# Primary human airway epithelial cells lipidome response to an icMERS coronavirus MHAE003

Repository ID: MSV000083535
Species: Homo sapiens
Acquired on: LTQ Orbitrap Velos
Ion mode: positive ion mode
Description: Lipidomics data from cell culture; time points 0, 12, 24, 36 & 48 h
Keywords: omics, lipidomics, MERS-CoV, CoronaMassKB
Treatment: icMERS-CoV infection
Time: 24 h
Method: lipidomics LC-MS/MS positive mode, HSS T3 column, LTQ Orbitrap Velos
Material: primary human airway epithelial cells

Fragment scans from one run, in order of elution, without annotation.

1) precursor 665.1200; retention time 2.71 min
major: [608.4849	609.4777]
moderate: [524.1663	525.1093	542.2058	543.1071	552.3954	647.6044]
minor: [378.0658	427.1994	535.3285	551.4104	553.4088	567.3289	585.3580	605.3793	606.8217	607.5873	610.5996	619.6600	629.4441	630.4597	633.2892	637.3252	646.5828	648.5580	653.7000]

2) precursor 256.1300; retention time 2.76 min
major: [174.1484]
moderate: [156.1379	256.1304]
minor: [98.0962]

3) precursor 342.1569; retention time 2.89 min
major: [325.1795]
moderate: [213.0184	297.1654	324.3113]
minor: [239.2166	279.2840	281.2425	286.1437	296.2604	298.1975	307.2397	310.2489	323.3214	333.7825]

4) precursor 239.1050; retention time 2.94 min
major: [133.0378	221.1946]
moderate: [89.0929	151.1489	177.1934	179.1449	195.1308	211.2069]
minor: [121.0496	125.0610	131.1305	137.1354	139.0956	141.1167	149.0947	155.1239	161.1760	163.1364	165.1914	166.1696	181.1389	193.1119	203.1440	207.1185	220.1809]

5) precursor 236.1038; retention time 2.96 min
major: [219.0874]
moderate: [97.0856	154.1173	218.1205]
minor: [146.0728	178.0655	190.1170	193.1940	208.2314	217.1390]

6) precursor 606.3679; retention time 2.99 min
major: [589.4023	597.8996]
minor: [265.2348	571.3855	588.5948	598.5773]

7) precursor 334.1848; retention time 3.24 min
major: [101.0944	316.1490	317.1168]
moderate: [97.0468	99.1020	109.0961	111.0457	112.9838	115.0748	141.0759	149.0279	153.0828	167.0741	169.0642	171.0632	241.1694	271.1440	289.2564	299.2179]
minor: [123.0518	131.0515	137.0385	139.0897	155.0759	157.0783	173.1338	183.1693	187.1288	204.1266	267.1830	274.2036	275.1724	291.1472	302.1866	306.1248	325.7575]

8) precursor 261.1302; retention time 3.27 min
major: [243.2934	244.2290]
moderate: [106.0913	137.1180	140.1694	155.1613	156.1476	161.0968	170.1449	171.1826	179.1269	200.2039	205.1471	215.1911	216.1514	225.2271	226.2820	233.1922]
minor: [90.0093	98.0753	123.0159	138.1836	139.0145	146.0964	147.1615	157.1305	166.1631	178.0698	180.1583	184.1399	201.1914	202.1796	203.2178	217.1775	227.1093	234.2952]

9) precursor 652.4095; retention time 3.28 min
major: [635.4843]
moderate: [570.0749]
minor: [488.1100	489.1828	571.2054	634.5659	636.4457]

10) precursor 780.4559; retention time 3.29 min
major: [133.0853]
moderate: [99.0437	111.0435	155.0695	177.1107]
minor: [95.0486	99.1188	117.0904	125.0587	131.0700	137.0586	145.0435	180.0146	226.0172	290.8610	347.1270	570.5914	579.9680	739.5103]

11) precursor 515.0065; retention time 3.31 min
major: [186.9947	268.9977]
moderate: [104.9921]

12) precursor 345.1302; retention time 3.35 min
major: [271.0935	345.1281]
moderate: [104.9920	197.0774	213.0513	262.9804]
minor: [123.0413	128.9532	137.0566	139.0727	154.0394	179.0670	180.8933	180.9774	181.0229	183.0629	195.0976	197.0571	199.0360	211.0937	213.1090	255.1185	263.0792	271.1523	285.1643	315.0816]

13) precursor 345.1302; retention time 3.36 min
major: [271.0918]
moderate: [213.0256	262.9585]
minor: [122.9894	137.0422	153.0217	155.0567	179.1120	181.0865	197.0592	199.0577	211.1435	255.0941	271.8521	285.1841	315.2031	327.2737	328.2046]

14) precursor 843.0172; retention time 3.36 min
major: [268.9971]
moderate: [103.0388	186.9945]
minor: [105.0198	130.0272	173.8904	239.0538	433.0057	490.7283	503.6772	514.9906	669.3260	707.2769	768.0051]

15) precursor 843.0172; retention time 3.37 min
major: [679.1210	761.1869	825.6849	826.6354]
moderate: [367.3907	515.1628	575.3075	597.2970	783.1404]
minor: [235.0915	309.2605	323.2548	328.8943	384.8381	397.2610	444.4775	491.9822	573.3638	583.5204	605.3447	616.7944	627.5547	656.6938	657.8718	693.4362	745.2145	753.6886	760.2893	769.7903	799.4630	802.0391	811.5500	813.6962	815.3022	817.6263	821.1085]

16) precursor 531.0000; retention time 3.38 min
major: [226.9872]
moderate: [104.9923	128.9530	144.9840	186.9944	202.9690	203.0643	268.9964]
minor: [96.9876	103.0383	106.9009	133.0851	141.9656	209.0778	308.9902	313.1448	370.3924	487.8346	512.3385]

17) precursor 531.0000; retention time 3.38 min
major: [449.0674	487.1231]
moderate: [367.1324	443.4191	457.3457	473.0914	513.3166	514.4121	522.9896]
minor: [217.1517	270.8772	283.1041	295.1326	325.2936	327.2561	339.2366	367.8594	371.3085	383.3654	387.2205	397.3716	401.3488	433.1662	437.6794	449.7979	455.3272	456.1942	469.3125	471.3043	472.3766	474.5617	486.1856	488.2981	499.3459	522.1478	523.6152]

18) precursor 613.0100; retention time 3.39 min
major: [355.1167	356.1401	357.0813	358.0412]
moderate: [551.4406	595.2705	596.4344	604.5943]
minor: [221.0751	364.1594	371.2940	373.1095	403.3337	409.1755	418.1718	460.3040	466.9375	483.2538	490.0851	494.3676	505.1314	512.3806	517.0327	531.1102	537.0286	549.4304	555.7126	567.8151	568.6378	569.2531	577.4695	579.3184	580.3339	583.2306	601.9187	605.4831]

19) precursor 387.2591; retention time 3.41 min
major: [171.1486	255.1192]
moderate: [181.0829	183.0621	195.0984	313.1612]
minor: [123.0411	128.9532	137.0578	138.0645	139.0733	191.0396	197.0771	299.0916]

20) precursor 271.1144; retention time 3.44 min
major: [140.1125	197.0966	253.2300]
moderate: [123.0979	125.0553	137.0781	171.1495	225.1782	239.2606	254.2506]
minor: [107.0241	113.1442	153.1599	155.1431	158.1641	167.1949	169.2050	174.9872	181.1737	183.0849	189.2211	196.1876	198.1051	199.1987	202.1584	205.2004	207.1125	211.2054	213.1136	213.9253	215.1316	227.0518	235.1734	241.1813	243.1903	258.2973]

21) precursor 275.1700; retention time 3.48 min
major: [128.9531]
minor: [161.9012	218.8875	234.9161	241.2083]

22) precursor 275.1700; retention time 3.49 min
major: [257.2360	258.1640]
moderate: [146.1158	177.1997	212.2296	215.2696	217.1792	230.2095	231.0875	233.2095	240.1362	247.2678]
minor: [107.1156	111.0134	118.0930	126.0214	139.1064	145.0391	156.1080	165.1863	170.0015	171.1026	172.1213	173.0662	186.1966	187.1891	189.1082	191.1226	198.9817	201.1042	202.8880	205.2082	214.1474	229.1989	232.0257	246.2010]

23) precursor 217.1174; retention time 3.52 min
major: [98.1375	113.1197	138.1400	156.1180	187.1303	199.1939]
moderate: [83.0941	153.1295	155.1271	173.2260	200.2185]
minor: [113.9928	129.0646	139.0178	143.1040	157.0405	175.1849	183.2263	185.2049	189.2177	201.2247]

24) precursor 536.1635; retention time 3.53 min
major: [149.0443	281.0501	299.0606	415.0349]
moderate: [167.0547	223.0625	344.9753	359.0271]
minor: [221.0834	225.0419	239.0940	341.0162	355.0683	503.1043]

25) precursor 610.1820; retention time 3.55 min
major: [355.0687]
moderate: [149.0443	221.0834	239.0939	281.0498	285.0085	299.0605]
minor: [167.0548	225.0420	344.9754	400.9831	415.0345	418.9943	489.0551]

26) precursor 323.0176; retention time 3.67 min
major: [305.3621]
moderate: [123.0822	207.2643	239.1570	263.2416	277.2438	288.1127	295.1595	306.2073]
minor: [97.1027	125.0876	165.1655	169.0627	175.0222	183.2223	194.1993	201.2434	203.1054	215.1232	217.2006	221.1513	225.1865	231.1260	233.1582	238.1366	247.1069	249.0920	251.0269	264.8853	267.2022	276.1290	279.1673	281.0672	291.0668	294.3136]

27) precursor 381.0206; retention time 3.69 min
major: [363.1032]
moderate: [364.1359]
minor: [155.0210	240.9898	253.1383	283.1069	290.9846	311.3656	321.2695	335.2715	337.2871	339.0255	345.3051	350.9763]

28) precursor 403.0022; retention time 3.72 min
major: [384.9913	403.0027]
minor: [137.0559	152.0905	156.0668	164.9293	202.1066	209.8744	255.1173	329.1547	359.8346	366.3208	379.4598	384.3341]

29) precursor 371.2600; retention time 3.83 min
major: [133.0855	171.1486]
moderate: [177.1117	371.2552]
minor: [140.1427	195.0354	285.0083	324.2528	355.0695]

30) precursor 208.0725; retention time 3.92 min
major: [126.0606	180.0915]
moderate: [132.0366]
minor: [162.1618	163.0773	189.1804	190.1114]

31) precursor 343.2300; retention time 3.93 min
major: [143.0766]
moderate: [211.0602	255.1341	269.1594	283.1913	325.2315]
minor: [155.1081	181.1129	183.0018	195.0892	201.1494	225.1880	235.2270	267.1191	285.2495	311.1195	313.2147	326.3096]

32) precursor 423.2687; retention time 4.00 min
major: [414.7202]
moderate: [223.0837	391.2050	405.2161	406.2530]
minor: [239.1519	289.3024	294.2691	335.3471	340.3754	347.3997	359.2512	363.3363	365.2360	371.1106	377.4130	379.1628	390.3862	393.2439]

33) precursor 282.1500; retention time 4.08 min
major: [133.0493	133.0856	177.1116	265.1274]
moderate: [177.0753]
minor: [140.1437	150.0771	221.1019	221.1502	222.1546]

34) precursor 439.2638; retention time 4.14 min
major: [151.0721	195.0979]
moderate: [163.0722	165.0877	183.0983	327.0767]
minor: [140.1426	141.9372	153.0878	154.8260	204.1588	223.1033	227.1246	248.7248	299.7900	307.1490	313.1388	343.1487	351.2115	381.1845	383.1382	395.2404	402.3850]

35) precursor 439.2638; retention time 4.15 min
major: [375.2205	407.2242	409.2763]
moderate: [421.2097]
minor: [171.1449	223.1493	227.2306	239.1459	267.3077	293.2694	325.1081	351.3654	363.3153	365.2981	376.2079	379.3017	381.3335	383.2075	395.4108	407.8814	409.8951	422.3307]

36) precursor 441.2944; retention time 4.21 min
major: [140.1423	183.0629	293.1320	295.1501	309.1658	353.1917]
moderate: [115.1021	116.8592	139.0719	164.9287	181.0836	187.1432	221.1146	237.1083	267.1165	269.1367	271.1267	309.1319	323.1485	325.1613	337.1577	367.1724	381.2215	383.2025]

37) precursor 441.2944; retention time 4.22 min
major: [187.0809]
moderate: [309.1088	353.2126	367.3003	381.2380	409.2821	423.2129	424.3133]
minor: [129.0079	171.0722	195.1870	209.1223	211.1138	224.2426	225.2083	239.1801	253.1357	267.1681	269.2141	279.2984	283.2401	293.2616	295.1859	315.3871	323.3463	325.2847	337.2483	351.2777	365.2542	377.2637	383.2613	395.3824	398.2249	411.1547	432.3112	433.0833]

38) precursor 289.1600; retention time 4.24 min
major: [184.1679	202.1785	289.1588]
moderate: [156.1383	157.1401	243.1536	243.1683]

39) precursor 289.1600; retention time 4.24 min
major: [271.1919	272.0802]
moderate: [156.1704	157.1468	184.1928	215.1256	242.2188	253.2660	270.0402]
minor: [123.0383	137.0228	167.1833	169.1992	171.0063	172.1804	183.2108	187.2291	189.1418	195.2342	199.0391	213.1784	217.0010	225.2562	229.1192	231.2801	236.0590	240.1443	243.1174	244.1314	247.2532	254.1785	257.1908	258.1181	259.2172	261.2951	273.7138]

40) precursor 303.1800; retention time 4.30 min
major: [271.0974	285.1672	286.1807]
minor: [103.0892	123.0931	133.0422	142.1272	146.1107	155.1006	173.1820	176.1434	183.1492	197.0712	200.2203	201.1862	203.1983	205.1435	211.1400	213.1394	224.2196	226.0607	227.0279	228.1335	229.1826	231.1255	239.2440	240.2306	242.1612	243.2119	250.2216	260.2939	267.1871	268.2598	273.3207	274.2979	275.2579]
